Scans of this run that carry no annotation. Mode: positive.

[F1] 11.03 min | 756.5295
[678.5840] 1058, [677.5804] 4394, [676.5746] 9999, [398.3568] 725, [370.3256] 882, [311.2909] 406, [283.2569] 448, [226.9469] 555

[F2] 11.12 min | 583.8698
[311.2905] 3032, [284.2661] 513, [283.2561] 2053, [256.2314] 2544, [255.2283] 9999, [243.9379] 1333, [242.9236] 826, [227.1975] 1393, [226.9487] 5185, [199.1664] 2318, [175.9503] 843, [158.9601] 3894, [107.9648] 1256, [106.9497] 673, [90.9762] 1499

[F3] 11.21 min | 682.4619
[682.4551] 9999, [243.9388] 484, [226.9479] 2595, [158.9606] 733, [90.9754] 771

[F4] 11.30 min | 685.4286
[685.4285] 9999, [682.7959] 86, [682.4631] 128, [682.1302] 86, [226.9490] 65

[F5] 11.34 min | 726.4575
[687.4339] 1029, [686.4316] 4702, [685.4283] 9999

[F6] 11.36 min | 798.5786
[798.5795] 8319, [674.6011] 751, [408.3405] 1489, [369.3492] 1063, [368.3480] 5000, [312.2951] 2009, [311.2918] 9999, [226.9487] 548

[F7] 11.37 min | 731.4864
[731.4922] 492, [688.4394] 1777, [687.4344] 9999, [686.4329] 2759

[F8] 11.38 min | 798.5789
[798.5825] 5317, [674.6003] 426, [408.3405] 1012, [369.3528] 1037, [368.3484] 3652, [312.2937] 1902, [311.2911] 9999, [226.9482] 689

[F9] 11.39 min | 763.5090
[625.5085] 1412, [621.4753] 453, [226.9495] 2023, [216.9191] 878, [158.9617] 687, [102.0741] 720, [101.0701] 9999

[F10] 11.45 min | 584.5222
[584.5218] 2949, [312.2952] 719, [311.2913] 3369, [284.2624] 700, [283.2592] 2551, [256.2320] 2566, [255.2296] 9999, [255.1894] 439, [243.9387] 1412, [227.2000] 2445, [226.9500] 3286, [199.1673] 3266, [158.9625] 1692, [107.9649] 564, [90.9762] 851

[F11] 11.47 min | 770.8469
[430.9091] 1350, [362.9217] 2856, [294.9318] 676, [265.9598] 622, [227.9533] 490, [226.9491] 9999, [158.9624] 1609, [90.9747] 609

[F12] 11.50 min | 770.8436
[430.9101] 1106, [362.9221] 1920, [294.9348] 583, [265.9584] 608, [226.9491] 9999, [158.9618] 1564, [90.9765] 473

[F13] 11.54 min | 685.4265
[685.4282] 9999, [683.4546] 540, [682.5939] 983, [616.4993] 1686, [615.4896] 3596, [325.2709] 788, [311.2908] 503, [283.2581] 619, [265.9616] 503, [226.9511] 1783, [158.9639] 976, [90.9762] 1237

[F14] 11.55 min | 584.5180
[584.5215] 2790, [312.2932] 551, [311.2910] 3244, [284.2662] 627, [283.2615] 2734, [256.2338] 1625, [255.2297] 9999, [243.9365] 1238, [227.1973] 2438, [226.9501] 3244, [200.1730] 507, [199.1675] 2671, [158.9630] 1953, [107.9652] 1301, [90.9762] 1225

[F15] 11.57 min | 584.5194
[584.5223] 2583, [311.2894] 3427, [284.2701] 510, [283.2588] 1804, [256.2321] 2394, [255.2301] 9999, [243.9376] 1133, [242.9241] 569, [228.2029] 537, [227.1986] 2558, [226.9476] 2245, [200.1727] 438, [199.1677] 3620, [158.9618] 1571, [107.9652] 435, [90.9763] 704

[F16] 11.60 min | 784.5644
[706.6127] 1274, [705.6132] 4790, [704.6116] 9999, [398.3593] 1210, [311.2931] 484, [265.9600] 609, [243.9428] 763, [226.9502] 2551, [158.9623] 774, [90.9756] 463

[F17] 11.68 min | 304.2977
[304.2970] 9999, [129.9874] 282, [80.0488] 1975

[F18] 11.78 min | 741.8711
[721.4930] 512, [600.5093] 674, [599.4946] 992, [469.9197] 1199, [430.9141] 1114, [401.9363] 1731, [362.9282] 1251, [333.9469] 700, [266.9632] 1011, [265.9607] 9999, [226.9500] 9325, [197.9732] 1225, [158.9638] 2851, [129.9855] 1737, [90.9780] 856

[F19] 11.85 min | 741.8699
[721.4995] 476, [721.1625] 504, [720.8317] 936, [600.5000] 521, [599.5013] 1183, [469.9178] 1278, [430.9153] 611, [401.9354] 1059, [362.9168] 886, [313.2690] 835, [294.9352] 639, [266.9664] 1116, [265.9604] 9999, [226.9490] 9301, [197.9724] 1088, [158.9623] 2837, [129.9864] 2920, [90.9742] 1395

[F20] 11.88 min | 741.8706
[721.4887] 829, [721.1536] 424, [720.8356] 706, [600.5103] 442, [599.5023] 998, [401.9333] 825, [362.9240] 802, [294.9396] 674, [265.9605] 9999, [227.9568] 693, [226.9496] 8124, [200.9520] 433, [197.9704] 1494, [158.9623] 2739, [129.9870] 1749, [90.9755] 1052

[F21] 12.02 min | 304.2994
[304.2989] 9999, [80.0495] 2768

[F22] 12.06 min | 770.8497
[728.4785] 409, [727.4673] 804, [626.5249] 448, [430.9116] 1128, [362.9240] 1673, [294.9393] 541, [226.9504] 9999, [158.9639] 2010, [90.9770] 677

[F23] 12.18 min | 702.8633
[430.9142] 651, [362.9267] 1605, [294.9382] 468, [226.9512] 9999, [158.9635] 2162, [90.9770] 511

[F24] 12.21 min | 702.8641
[430.9141] 656, [362.9271] 1439, [294.9367] 618, [227.9550] 407, [226.9511] 9999, [184.0735] 487, [158.9640] 2163, [90.9764] 793

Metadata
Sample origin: Mus musculus
Acquired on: impact
Preparation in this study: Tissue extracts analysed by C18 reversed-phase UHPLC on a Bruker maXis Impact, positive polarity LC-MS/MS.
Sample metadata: material: vagina; treatment: Candida colonization; method: C18 RP-UHPLC positive maXis Impact
Repository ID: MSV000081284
